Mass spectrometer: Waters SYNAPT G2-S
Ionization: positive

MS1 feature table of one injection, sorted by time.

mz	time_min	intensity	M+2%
320.716	20.13	1.1e3	-
129.102	20.13	8.9e2	-
144.102	20.13	8.6e2	-
237.157	20.13	6.8e2	-
539.164	20.13	6.8e2	-
251.046	20.13	5.6e2	-
393.209	20.13	5.3e2	-
614.480	20.13	5.2e2	-
629.318	20.13	5.2e2	-
479.277	20.13	5.0e2	-
782.720	20.13	4.2e2	-
789.612	20.13	4.1e2	-
283.174	20.19	8.9e2	-
600.469	20.19	6.1e2	-
166.134	20.19	5.9e2	-
468.387	20.19	4.9e2	-
567.324	20.19	4.9e2	-
835.587	20.19	4.5e2	-
259.285	20.19	4.4e2	-
753.236	20.25	9.1e2	-
413.263	20.25	6.1e2	-
124.088	20.25	5.6e2	-
335.124	20.25	4.6e2	-
829.669	20.33	8.5e2	-
844.675	20.33	6.3e2	-
407.336	20.33	5.7e2	-
246.182	20.33	5.2e2	-
246.126	20.33	4.2e2	-
664.459	20.39	1.6e3	-
519.137	20.39	7.6e2	-
470.578	20.39	7.4e2	-
817.672	20.39	6.4e2	-
452.608	20.39	6.0e2	-
472.575	20.39	5.5e2	-
711.207	20.39	3.7e2	-
841.638	20.39	3.6e2	-
328.207	20.47	6.6e2	-
537.483	20.47	5.5e2	-
540.442	20.47	4.8e2	-
256.263	20.47	4.2e2	-
